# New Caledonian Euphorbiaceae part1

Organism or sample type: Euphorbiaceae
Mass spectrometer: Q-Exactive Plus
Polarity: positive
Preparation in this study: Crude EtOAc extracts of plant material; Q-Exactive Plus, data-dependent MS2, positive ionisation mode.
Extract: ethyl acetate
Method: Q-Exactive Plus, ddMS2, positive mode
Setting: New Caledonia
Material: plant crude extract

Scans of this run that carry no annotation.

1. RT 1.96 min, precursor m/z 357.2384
+++, >30%: m/z 114.0914
++, 5-30%: m/z 85.0652 96.0810 113.0598 132.1018 190.1225 208.1330 227.1751 228.1591 245.1859

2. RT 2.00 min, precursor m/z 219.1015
+++, >30%: m/z 131.0856 174.0674 189.0908 201.0909 219.1013
++, 5-30%: m/z 134.9561 150.9508 157.0645 159.0802 192.9617

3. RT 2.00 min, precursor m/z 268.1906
+++, >30%: m/z 98.0967 156.1382 174.1487 250.1799 268.1896
++, 5-30%: m/z 59.0498 107.0496 116.1071 135.0802 220.8831

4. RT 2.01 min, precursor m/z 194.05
+++, >30%: m/z 133.0284 178.0259 194.0528
++, 5-30%: m/z 134.0317 137.0596 149.0596 165.0546 179.0295
+, <5%: m/z 64.0219 166.0580

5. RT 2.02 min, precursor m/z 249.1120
+++, >30%: m/z 131.0855 159.0804 187.0753 189.0911 204.0780 249.1120
++, 5-30%: m/z 129.0699 161.0960 171.0804 231.1015

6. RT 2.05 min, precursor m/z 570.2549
+++, >30%: m/z 249.1115
++, 5-30%: m/z 218.9703 250.1147 444.7551 508.4331

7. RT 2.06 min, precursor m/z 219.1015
+++, >30%: m/z 174.0674 189.0910 201.0906 219.1013
++, 5-30%: m/z 131.0855 141.0698 157.0648 159.0804 186.0681 192.9618

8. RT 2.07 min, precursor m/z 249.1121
+++, >30%: m/z 131.0855 159.0804 187.0753 204.0781 249.1120
++, 5-30%: m/z 129.0699 157.0648 161.0960 189.0908 231.1014

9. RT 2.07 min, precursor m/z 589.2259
+++, >30%: m/z 589.2245
++, 5-30%: m/z 397.1247 443.1671
+, <5%: m/z 50.0730 205.8583 225.2300 243.0109 338.7230 394.0242 574.1960

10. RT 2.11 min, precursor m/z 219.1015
+++, >30%: m/z 174.0676 189.0910 201.0910 219.1015
++, 5-30%: m/z 129.0700 131.0856 141.0698 157.0646 159.0805 169.0647

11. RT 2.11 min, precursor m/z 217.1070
+++, >30%: m/z 111.0443 155.0702 173.0808
++, 5-30%: m/z 55.0549 83.0497 89.0602 101.0601 127.0755 129.0547 217.1070

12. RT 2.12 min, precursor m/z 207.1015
+++, >30%: m/z 176.0831
++, 5-30%: m/z 151.0753 161.0595 175.0754 177.0882 192.0779 207.1015
+, <5%: m/z 133.0647 147.0803 177.0546

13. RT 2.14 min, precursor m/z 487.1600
+++, >30%: m/z 81.0340 107.0494 109.0287 237.0909
++, 5-30%: m/z 85.0289 99.0082 113.0599 141.0544 147.0441 265.0857

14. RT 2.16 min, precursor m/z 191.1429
+++, >30%: m/z 133.1012 173.1324 191.1428
++, 5-30%: m/z 107.0858 109.1014 121.1013 131.0855 135.0805 137.0961 149.1324

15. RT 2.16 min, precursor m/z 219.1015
+++, >30%: m/z 174.0675 189.0909 201.0909 219.1014
++, 5-30%: m/z 131.0855 141.0698 157.0647 159.0804 175.0733 190.0943

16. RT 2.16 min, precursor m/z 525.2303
+++, >30%: m/z 525.2305
++, 5-30%: m/z 335.0948
+, <5%: m/z 175.0388 207.0646 219.1016 275.0730 333.0776 393.1871 394.1935 435.2008

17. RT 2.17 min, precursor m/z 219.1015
+++, >30%: m/z 174.0674 189.0909 201.0909 219.1014
++, 5-30%: m/z 129.0700 131.0855 141.0697 157.0648 159.0804 169.0645

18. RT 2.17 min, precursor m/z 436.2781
+++, >30%: m/z 436.2780
+, <5%: m/z 114.0918 149.0228 167.0154 243.0521 288.2767 305.1823

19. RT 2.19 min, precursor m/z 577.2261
+++, >30%: m/z 577.2250
++, 5-30%: m/z 99.0809 189.0521 243.0837 445.1826
+, <5%: m/z 216.9787 234.9914 246.9873 265.0897 442.8750

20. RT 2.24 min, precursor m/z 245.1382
+++, >30%: m/z 83.0859 97.1015 125.0961
++, 5-30%: m/z 55.0549 57.0342 67.0548 81.0703 107.0857 171.1014 189.1119

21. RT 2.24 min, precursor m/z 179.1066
+++, >30%: m/z 133.1013 179.1067
++, 5-30%: m/z 93.0703 105.0702 107.0858 121.0650 134.9561 161.0961
+, <5%: m/z 119.0856 150.9512

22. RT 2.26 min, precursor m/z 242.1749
+++, >30%: m/z 149.0233 215.0703
++, 5-30%: m/z 84.9602 208.8836 236.8792
+, <5%: m/z 55.9351 135.0794 180.9839 190.8733 231.8996

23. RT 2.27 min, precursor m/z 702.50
+++, >30%: m/z 702.4963
+, <5%: m/z 64.1986

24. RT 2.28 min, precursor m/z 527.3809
+++, >30%: m/z 114.0915 228.1593
++, 5-30%: m/z 209.1647 227.1751 245.1859 340.2596 341.2430 358.2698
+, <5%: m/z 96.0812 322.2491

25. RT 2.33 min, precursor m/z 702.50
+++, >30%: m/z 701.4933 702.4964

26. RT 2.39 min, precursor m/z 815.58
+++, >30%: m/z 815.5797
+, <5%: m/z 203.1966 518.4773

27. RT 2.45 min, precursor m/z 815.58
+++, >30%: m/z 815.5806
+, <5%: m/z 662.0972

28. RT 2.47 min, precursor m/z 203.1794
+++, >30%: m/z 147.1167 203.1792
++, 5-30%: m/z 84.9602 95.0859 105.0701 107.0858 109.1014 119.0857 121.1013 133.1012

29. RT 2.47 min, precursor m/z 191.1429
+++, >30%: m/z 191.1428
++, 5-30%: m/z 69.0704 121.0649 121.1013 147.1167 149.1323 173.1324
+, <5%: m/z 107.0857 133.1011 135.0804

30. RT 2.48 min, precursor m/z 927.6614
+++, >30%: m/z 927.6614

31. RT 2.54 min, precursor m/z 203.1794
+++, >30%: m/z 95.0859 147.1167 203.1793
++, 5-30%: m/z 81.0703 105.0701 107.0856 109.1014 119.0857 133.1012 161.1324

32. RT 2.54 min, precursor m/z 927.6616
+++, >30%: m/z 927.6611

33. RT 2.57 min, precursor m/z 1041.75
+++, >30%: m/z 1040.7462 1041.7485

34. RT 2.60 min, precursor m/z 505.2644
+++, >30%: m/z 87.0444 97.0287 99.0807 115.0391
++, 5-30%: m/z 69.0340 85.0287 114.0914 135.1165 155.1063 193.1589

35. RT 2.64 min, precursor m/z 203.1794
+++, >30%: m/z 95.0858 105.0701 109.1013 119.0856 133.1011 147.1166 203.1792
++, 5-30%: m/z 81.0703 121.1013 161.1323

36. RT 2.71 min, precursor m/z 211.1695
+++, >30%: m/z 71.0498 95.0495 105.0703 107.0859 109.1013 135.1165 137.0961
++, 5-30%: m/z 81.0705 155.1066 175.1483

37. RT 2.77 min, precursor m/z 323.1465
+++, >30%: m/z 323.1458
+, <5%: m/z 114.0917 114.9650 180.8149 272.0520

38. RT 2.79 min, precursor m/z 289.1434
+++, >30%: m/z 289.1430
++, 5-30%: m/z 109.1012 137.0231 163.0752 187.0756 203.0701
+, <5%: m/z 97.0650 137.0961 145.0648 177.0543

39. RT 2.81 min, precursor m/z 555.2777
+++, >30%: m/z 114.0914 335.0938 555.2767
++, 5-30%: m/z 228.1587 341.2423 358.2676
+, <5%: m/z 96.0806 227.1755 245.1861 453.3412

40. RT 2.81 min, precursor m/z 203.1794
+++, >30%: m/z 95.0857 105.0700 109.1013 119.0855 133.1010 147.1165 203.1791
++, 5-30%: m/z 81.0703 107.0857 161.1320

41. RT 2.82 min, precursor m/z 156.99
+++, >30%: m/z 97.0078 106.9921 115.9641 125.0024
++, 5-30%: m/z 53.9397 74.9380 78.9974 92.9484 126.9554 133.9744

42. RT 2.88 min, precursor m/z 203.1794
+++, >30%: m/z 147.1165 203.1791
++, 5-30%: m/z 95.0858 105.0700 107.0856 109.1012 119.0855 121.1011 133.1010 161.1320

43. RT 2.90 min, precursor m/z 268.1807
+++, >30%: m/z 74.0969 195.0914
++, 5-30%: m/z 175.1227 268.1803
+, <5%: m/z 63.9455 75.1002 196.0947

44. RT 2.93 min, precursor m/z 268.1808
+++, >30%: m/z 74.0969 195.0915
++, 5-30%: m/z 75.1002 175.1229 196.0947 268.1804
+, <5%: m/z 176.1265

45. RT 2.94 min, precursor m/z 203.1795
+++, >30%: m/z 147.1167 203.1793
++, 5-30%: m/z 95.0858 105.0701 107.0858 109.1014 119.0856 121.1012 133.1012 161.1325

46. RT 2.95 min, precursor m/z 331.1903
+++, >30%: m/z 171.1169 313.1795
++, 5-30%: m/z 64.0380 185.1317 211.1116 213.1274 225.1638 267.1732 295.1701 316.0894

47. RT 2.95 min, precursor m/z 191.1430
+++, >30%: m/z 107.0858 109.1014 121.1012 131.0854 133.1011 135.0803 173.1323 191.1428
++, 5-30%: m/z 71.0497 147.1166

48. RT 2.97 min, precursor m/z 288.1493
+++, >30%: m/z 195.0915 288.1492
++, 5-30%: m/z 94.0654 196.0949

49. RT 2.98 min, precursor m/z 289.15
+++, >30%: m/z 195.0914
++, 5-30%: m/z 94.0654 196.0948 289.1522
+, <5%: m/z 92.0495

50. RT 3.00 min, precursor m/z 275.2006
+++, >30%: m/z 65.0983 81.0702 91.0543 105.0701 119.0856 133.1011 147.1167 275.2002
++, 5-30%: m/z 121.1012 131.0854

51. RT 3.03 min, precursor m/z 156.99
+++, >30%: m/z 97.0078 106.9921 115.9641 125.0024
++, 5-30%: m/z 53.9397 74.9380 78.9974 92.9484 126.9553 133.9745

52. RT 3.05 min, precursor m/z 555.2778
+++, >30%: m/z 555.2768
++, 5-30%: m/z 335.0934
+, <5%: m/z 88.9770 220.7709 335.1242

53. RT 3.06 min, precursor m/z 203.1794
+++, >30%: m/z 95.0858 105.0700 109.1012 119.0856 133.1011 147.1166 203.1792
++, 5-30%: m/z 81.0703 107.0857 161.1320

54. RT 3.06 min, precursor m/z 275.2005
+++, >30%: m/z 64.9189 105.0701 119.0856 133.1008 147.1169 161.1319 275.2000
++, 5-30%: m/z 81.0702 91.0544 93.0701

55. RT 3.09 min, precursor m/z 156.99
+++, >30%: m/z 106.9921 115.9641 125.0024
++, 5-30%: m/z 53.9397 74.9380 78.9975 92.9483 97.0078 126.9553 133.9744

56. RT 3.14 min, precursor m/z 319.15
+++, >30%: m/z 189.0908 205.0857 209.0959 217.0855 229.1226 259.1323 273.1479 283.1332 300.2038 301.1428

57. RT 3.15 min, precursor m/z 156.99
+++, >30%: m/z 106.9921 115.9641 125.0025
++, 5-30%: m/z 53.9397 74.9380 78.9975 92.9483 97.0079 126.9553 133.9744

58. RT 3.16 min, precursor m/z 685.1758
+++, >30%: m/z 221.0804 303.0493
++, 5-30%: m/z 190.0623 193.0862
+, <5%: m/z 206.0577 222.0831 304.0532

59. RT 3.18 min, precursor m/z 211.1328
+++, >30%: m/z 57.0342 67.0548 81.0702 91.0546 105.0701 119.0856 121.1011 123.1168 147.1166 157.1009

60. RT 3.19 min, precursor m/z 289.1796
+++, >30%: m/z 289.1793
++, 5-30%: m/z 135.0440 185.0959
+, <5%: m/z 121.1011 161.0955 173.0959 175.0745 187.1115 195.0919 211.1112
